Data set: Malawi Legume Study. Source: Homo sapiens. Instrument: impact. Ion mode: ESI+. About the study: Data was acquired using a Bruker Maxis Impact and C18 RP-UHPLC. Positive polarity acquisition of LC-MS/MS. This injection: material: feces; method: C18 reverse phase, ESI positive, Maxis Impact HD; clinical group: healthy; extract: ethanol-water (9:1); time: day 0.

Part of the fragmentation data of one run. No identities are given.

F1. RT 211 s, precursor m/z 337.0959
Major	99.048,135.014,141.128,162.055,164.996,178.082,202.995,207.072,233.193,239.117,265.034,269.010,271.127,276.909,287.914,305.900,313.919,335.173

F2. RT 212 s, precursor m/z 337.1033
Major	337.102
Moderate	320.908,331.222
Minor	140.982,163.042,181.054,187.032,189.035,191.160,196.978,197.010,231.175,236.971,256.095,268.770,295.051,313.212,322.166

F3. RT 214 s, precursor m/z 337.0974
Major	97.984,151.118,156.899,158.934,179.180,194.952,210.067,215.041,218.060,232.974,260.911,276.885,282.904,285.056,288.074,298.078,301.115,331.223

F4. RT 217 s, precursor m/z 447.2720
Major	447.271
Moderate	423.472,426.034
Minor	130.067,149.011,180.086,220.087,227.128,254.189,269.160,327.207,330.081,357.242,368.892,375.090,407.686,414.073,445.237

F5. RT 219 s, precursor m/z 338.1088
Major	143.090,167.994,202.126,205.969,207.093,259.982,279.982,322.920,338.109
Moderate	98.993,157.051,201.052,255.100,273.897,275.084,283.193,329.123,336.193

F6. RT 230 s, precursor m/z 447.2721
Major	447.275
Moderate	165.098,413.162
Minor	131.089,144.965,153.093,175.161,255.113,259.179,279.037,335.067,389.057,403.962,410.143,411.289,423.506,424.317,426.022

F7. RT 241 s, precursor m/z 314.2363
Major	314.233
Moderate	149.061,255.163
Minor	85.034,106.039,144.104,149.042,150.066,183.119,185.004,204.022,230.017,253.134,275.131,294.123,295.151,295.192,299.244

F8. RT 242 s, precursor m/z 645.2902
Major	613.268,645.291
Moderate	166.086,215.141,256.122,279.108,297.129,298.122,327.133,337.123,404.193,433.322,461.178,490.190,491.220,578.753,613.159,615.269

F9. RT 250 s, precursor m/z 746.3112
Major	297.126,583.254
Moderate	279.115,299.149,310.948,345.155,351.298,484.216,541.268,561.880,563.259,567.807,583.408,584.262,609.006,718.102,742.933,746.319

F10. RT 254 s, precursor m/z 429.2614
Major	429.266
Moderate	235.109,322.968
Minor	159.007,172.989,224.943,228.969,244.824,253.054,267.980,286.180,307.103,314.089,328.033,352.029,387.053,389.971,404.020

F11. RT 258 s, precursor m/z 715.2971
Major	297.127,583.253,584.252,715.291
Moderate	269.125,287.136,298.133,299.145,369.971,482.917,509.312,556.132,600.228,685.350,697.293
Minor	419.760,541.940,555.258

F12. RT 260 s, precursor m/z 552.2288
Major	529.213
Moderate	142.946,154.936,395.229,396.233,413.232,414.248,431.241,450.380,455.148,493.197,511.208,512.192,530.217,531.239
Minor	233.092,479.577,527.203

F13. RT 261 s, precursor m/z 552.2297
Major	413.233,529.214
Moderate	395.225,396.228,414.239,431.249,493.187,494.203,511.202,512.214,530.217
Minor	163.148,432.241,450.267,531.220,547.230,550.412,552.234

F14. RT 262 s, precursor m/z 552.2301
Major	529.214
Moderate	413.235,431.247,493.196,511.203,512.208,530.220
Minor	251.097,269.101,349.071,395.238,396.231,414.201,414.240,432.257,449.259,529.166,531.203

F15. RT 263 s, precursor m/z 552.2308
Major	413.238,431.246,529.214
Moderate	395.225,414.241,432.252,449.255,493.196,511.202,530.215,531.208
Minor	154.937,163.148,251.098,396.231,494.196,512.204,552.225

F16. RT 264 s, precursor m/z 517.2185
Major	142.942,517.220
Moderate	357.284
Minor	144.941,151.008,160.953,164.155,185.964,187.988,223.102,251.079,313.262,356.135,366.102,372.909,439.862,462.058,515.205

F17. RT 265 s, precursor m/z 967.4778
Major	397.272
Moderate	357.277,379.261,398.275,869.510
Minor	186.136,207.066,358.279,530.231,562.048,609.154,622.216,654.262,702.631,706.212,776.427,797.682,870.537

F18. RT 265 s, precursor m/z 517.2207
Major	142.943,517.223
Minor	147.119,177.032,177.169,206.930,210.896,241.145,254.938,273.145,327.672,373.151,373.284,470.096,485.436,494.249,514.754,515.185

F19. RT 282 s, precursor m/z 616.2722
Major	213.970,383.333,413.238,414.237,511.205
Moderate	136.927,172.948,190.956,227.923,247.933,287.950,331.962,395.223,431.242,493.188,512.209,529.212,558.022

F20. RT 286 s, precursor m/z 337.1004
Major	79.062,91.002,141.995,169.105,180.880,181.050,190.010,190.142,205.023,213.030,237.114,248.958,277.064,292.924,307.124,312.072,322.934,332.923

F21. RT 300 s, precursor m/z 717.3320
Major	299.140
Moderate	184.073,205.895,216.101,300.141,431.171,670.035
Minor	157.140,204.089,271.064,287.113,287.139,551.986,585.270,586.283,655.379,680.260,695.200

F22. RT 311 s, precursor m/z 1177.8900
Major	357.280
Moderate	358.283,785.592,786.597
Minor	175.152,215.180,275.203,339.270,359.288,375.292,376.292,787.599

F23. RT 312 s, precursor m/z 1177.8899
Major	357.279
Moderate	358.281,785.596,786.593
Minor	161.134,181.124,195.137,201.165,243.217,257.199,275.209,289.215,339.271,359.284,375.294,787.605,1018.576,1058.763

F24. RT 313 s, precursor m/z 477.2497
Major	431.247,449.260
Moderate	396.226,413.232,432.254,450.264,467.264,468.276,475.259
Minor	97.106,132.968,157.108,231.971,299.141,363.982,395.229,451.253,469.274

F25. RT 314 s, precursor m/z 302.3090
Major	302.307
Moderate	88.042,255.292
Minor	134.073,148.901,182.130,189.006,210.966,238.258,243.004,247.067,258.113,264.927,267.838,280.836,285.317

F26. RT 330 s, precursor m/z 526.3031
Major	341.307
Moderate	88.044,106.054,173.028,340.295,341.241,342.310,354.296,421.264,448.219,508.300
Minor	100.088,104.114,373.149,410.784,419.970,422.277,456.205

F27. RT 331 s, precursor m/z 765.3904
Major	765.389
Moderate	115.065,178.049,179.077,184.077,224.102,264.168,299.141,300.140,401.113,475.166,574.399,630.521,685.192,687.298
Minor	509.138,622.053,708.539

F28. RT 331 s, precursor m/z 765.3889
Major	765.388
Moderate	184.077,475.172
Minor	158.060,185.079,237.168,238.116,265.896,299.143,299.673,300.140,314.200,423.869,504.820,642.986,672.157,720.183,723.518

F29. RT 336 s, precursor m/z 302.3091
Major	282.282
Moderate	252.274,283.286,284.295,302.308
Minor	103.060,135.125,174.968,193.059,195.914,212.216,245.996,252.230,254.160,254.281,264.268,265.281,293.156

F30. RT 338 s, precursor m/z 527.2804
Major	142.941,341.303
Moderate	81.075,88.043,106.052,109.111,155.007,173.026,311.737,342.310,343.308,346.068,354.304,421.270,509.304,524.151,525.292,527.284

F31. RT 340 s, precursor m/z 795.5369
Major	795.546
Minor	121.109,139.956,164.926,257.223,301.111,339.243,405.367,406.186,448.103,527.280,541.768,615.135,627.333,658.248,703.040,791.416,793.467

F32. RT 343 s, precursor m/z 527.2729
Major	142.942,341.309
Moderate	88.048,142.911,168.009,342.309,354.293,421.275,527.268
Minor	106.051,186.007,260.048,399.231,404.238,407.290,479.985,505.738,508.312

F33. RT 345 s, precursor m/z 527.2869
Major	142.942,341.303
Moderate	88.045,98.989,106.050,184.069,342.301,355.299,421.274
Minor	137.141,155.017,193.206,260.058,261.052,339.293,354.302,445.205,508.315

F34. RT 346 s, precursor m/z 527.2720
Major	142.942,341.305
Moderate	88.042,160.951,527.278
Minor	104.110,183.970,204.084,252.721,342.305,419.260,421.279,422.282,450.159,473.189,508.314,508.341,524.391

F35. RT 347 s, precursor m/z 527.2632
Major	142.941,341.308
Moderate	106.056,173.028,184.078,342.312,343.312,421.265,508.298,509.306
Minor	260.054,260.139,285.278,371.234,389.236,397.790,458.783,525.352

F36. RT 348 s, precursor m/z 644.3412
Major	539.269,557.282
Moderate	136.927,154.936,172.944,177.950,190.955,195.960,213.970,231.979,540.277,558.284,559.280,598.324,599.307,621.321
Minor	616.322,617.325

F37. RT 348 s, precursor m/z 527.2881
Major	142.943,341.306
Moderate	88.046,106.053,155.017,342.313,508.309
Minor	81.073,107.055,137.138,160.947,173.023,184.075,215.156,267.995,354.295,380.798,422.214

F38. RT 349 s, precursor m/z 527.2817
Major	142.942,341.304
Moderate	155.010,160.952,421.278,508.320
Minor	88.044,89.064,106.056,155.995,267.241,342.310,354.299,410.408,422.295,425.995,486.039,527.289

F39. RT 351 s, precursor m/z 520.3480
Major	184.076,520.342
Moderate	104.113,125.003,239.239,259.137,280.306,352.081,397.078,463.549
Minor	137.988,186.077,193.055,271.883,341.299,380.971,452.408,453.005

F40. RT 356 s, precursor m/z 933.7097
Major	355.217,635.458
Moderate	319.195,337.207,338.208,356.221,636.463
Minor	339.193,343.224,357.220,373.230,635.334,637.262,637.456,639.460,785.486

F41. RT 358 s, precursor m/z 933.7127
Major	337.209,355.217,635.456,636.458
Moderate	356.223,637.458
Minor	197.090,225.086,261.103,338.209,355.175,373.229,378.235,630.370,631.431,635.260,635.373,876.229

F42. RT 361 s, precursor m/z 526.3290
Major	106.053,341.305,342.312
Moderate	88.044,104.111,173.026,267.274,339.295,354.302,421.277,422.275,508.303,509.317
Minor	174.027,205.988,343.231,364.667,510.241

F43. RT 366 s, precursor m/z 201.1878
Major	103.080,201.188
Moderate	83.054,89.065,117.095
Minor	79.869,81.078,83.091,85.105,95.086,104.074,116.007,131.113,135.106,143.038,155.979,176.981,179.109

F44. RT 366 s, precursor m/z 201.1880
Major	201.187
Moderate	89.064,95.090,103.079
Minor	75.047,83.090,97.998,107.085,111.085,112.090,116.006,117.094,121.067,163.149,164.151,165.105,174.048,181.156

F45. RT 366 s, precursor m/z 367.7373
Major	275.156
Moderate	136.934,167.047,184.076,257.141,276.157,277.158,293.165,297.174,303.145,321.154
Minor	122.032,172.960,198.973,239.130,268.149,276.835,286.156

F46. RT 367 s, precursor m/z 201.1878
Major	201.189
Moderate	89.066,103.079,117.095
Minor	75.048,83.054,83.091,93.076,97.105,97.997,99.123,104.082,109.107,114.999,131.111,163.142,179.108,183.175

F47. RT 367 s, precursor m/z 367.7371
Major	275.155
Moderate	228.984,257.144,276.158,277.156,286.162,293.169,303.154
Minor	125.989,184.073,239.133,255.002,267.871,294.171,297.058,297.167,298.172,331.217

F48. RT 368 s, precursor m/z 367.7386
Major	184.074,275.158,277.156
Moderate	104.111,118.927,125.005,251.093,257.145,258.162,268.155,276.156,286.157,293.165,296.047,296.065,298.175,303.146,314.065

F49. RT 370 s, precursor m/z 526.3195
Major	341.306
Moderate	88.046,106.052,155.013,184.074,339.293,342.308,421.271,436.772,455.052,508.310,526.317
Minor	130.061,260.006,260.060,275.159,355.313,524.356

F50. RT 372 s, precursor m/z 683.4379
Major	683.437
Minor	186.082,278.116,288.925,292.909,360.950,383.653,385.229,431.035,435.235,440.164,478.044,492.061,547.173,562.459,597.668,622.032,642.242

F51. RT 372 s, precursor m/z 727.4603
Major	727.462
Moderate	104.112
Minor	86.105,180.069,185.084,196.041,312.068,318.007,329.023,348.000,358.184,408.661,453.991,498.263,570.181,641.369,670.008,725.571

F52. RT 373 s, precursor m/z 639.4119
Major	639.411
Moderate	592.250
Minor	95.088,104.112,110.987,165.093,210.850,275.165,328.053,342.807,379.118,440.045,460.178,515.322,526.289,532.880,595.229,600.896

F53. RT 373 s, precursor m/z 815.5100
Major	184.076,815.513
Moderate	104.111,518.319,551.321,553.548
Minor	212.983,274.094,456.231,475.256,527.925,535.491,568.248,734.776,756.092,811.698,813.699,813.777

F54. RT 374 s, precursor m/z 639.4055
Major	639.410
Minor	105.049,204.010,209.048,227.137,266.977,287.152,319.995,344.097,375.201,517.173,519.307,553.297,554.308,593.312,604.595,625.494,637.518

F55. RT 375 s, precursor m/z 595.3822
Major	595.384
Minor	142.065,156.994,215.138,239.121,266.971,294.042,313.272,415.225,434.236,441.121,509.277,510.276,554.953,555.641,563.970,584.635,592.426

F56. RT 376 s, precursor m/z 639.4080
Major	639.412
Minor	130.096,243.289,299.152,314.118,323.202,329.000,357.102,375.157,394.943,459.249,472.274,483.771,497.457,544.271,553.294,554.304,637.036

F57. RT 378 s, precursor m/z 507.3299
Major	507.328
Minor	155.009,184.086,201.133,243.116,250.119,259.110,269.030,290.100,330.386,337.237,405.219,414.084,421.200,439.174,442.265,473.339,488.292

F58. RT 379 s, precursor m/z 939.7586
Major	339.222,357.233,639.490,640.492
Moderate	345.240,375.244
Minor	321.211,340.226,358.236,376.247,641.494

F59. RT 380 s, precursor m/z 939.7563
Major	357.233,639.489,640.492
Moderate	321.213,339.222,375.243
Minor	340.226,345.241,358.236,376.246,641.496

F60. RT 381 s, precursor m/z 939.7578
Major	357.233,639.489
Moderate	339.222,375.243,640.494
Minor	321.212,323.254,339.180,340.226,345.241,358.236,376.246,641.487,642.499

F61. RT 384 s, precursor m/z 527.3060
Major	341.306
Moderate	88.044,106.054,155.014,260.054,339.289,342.305,354.306,421.271,508.310,524.367
Minor	95.092,104.116,157.019,173.021,312.868,353.306,391.128

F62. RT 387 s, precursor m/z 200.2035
Major	200.204
Moderate	168.114,185.085
Minor	83.093,123.087,154.983,155.977,159.948,175.963,178.122,178.979,193.037,194.996

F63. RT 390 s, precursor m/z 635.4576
Major	355.216,373.228,635.461
Moderate	337.112,337.209,356.220,374.231
Minor	104.116,157.032,226.077,276.094,293.221,321.240,333.079,337.065,357.226,359.224,573.809

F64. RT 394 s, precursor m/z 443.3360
Major	443.335
Moderate	413.348
Minor	88.045,109.107,148.064,197.963,251.011,251.160,308.992,325.200,348.122,363.198,363.915,378.849,387.274,402.837,421.201,441.329

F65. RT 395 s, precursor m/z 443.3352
Major	443.335
Minor	153.039,182.082,187.151,191.106,212.915,234.052,261.902,274.089,280.940,308.109,339.215,367.187,383.225,426.767,440.737,441.222,441.368

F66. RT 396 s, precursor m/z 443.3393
Major	443.336
Moderate	229.052
Minor	116.991,128.962,153.135,158.966,169.996,174.000,284.095,342.315,383.832,390.790,391.132,397.200,409.343,417.163,426.822,441.324

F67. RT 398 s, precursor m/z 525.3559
Major	341.311
Moderate	106.051,155.015,184.078,421.275,522.355,525.352
Minor	88.044,135.120,173.025,255.050,282.853,342.320,354.304,422.278,423.271,472.205,523.368

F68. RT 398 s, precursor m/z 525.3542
Major	341.308
Moderate	88.044,133.091,342.316,354.301,421.280,525.356
Minor	97.104,120.997,173.018,184.077,260.057,339.299,491.999,506.210,507.145,508.301,522.362

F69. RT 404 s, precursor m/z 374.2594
Major	337.202,374.256
Moderate	83.090,93.026,109.107,149.014,167.024,263.245,338.204,341.134,372.279
Minor	80.070,97.000,125.098,137.136,151.153,185.039,237.130

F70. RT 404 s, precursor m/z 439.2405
Major	337.206
Moderate	257.116,319.201,337.170,338.212,355.220,374.265,374.788,393.239,395.227
Minor	99.087,123.125,270.202,315.233,320.193,377.293,413.121,437.266

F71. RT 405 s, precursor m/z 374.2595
Major	149.012,374.260
Moderate	87.050,105.048,151.143,155.137,179.181,206.130,206.196,255.167,263.243,287.176,354.342
Minor	218.038,239.765,307.178,335.203,337.265

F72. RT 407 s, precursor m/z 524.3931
Major	184.077,341.306
Moderate	342.311
Minor	88.043,105.118,106.056,111.120,125.004,173.021,185.080,260.057,283.172,354.301,421.268,422.305,475.291,508.309,522.313

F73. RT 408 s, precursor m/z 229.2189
Major	229.217
Moderate	89.064,177.138
Minor	83.091,103.079,117.095,118.098,121.105,131.105,139.115,149.135,159.141,165.160,167.146,187.874,209.199,211.206,213.113

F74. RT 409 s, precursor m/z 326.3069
Major	326.309
Moderate	303.182
Minor	79.062,95.092,158.014,235.956,237.911,253.261,256.057,258.228,285.170,304.188,308.294,309.278,310.259,311.212,321.161,324.206
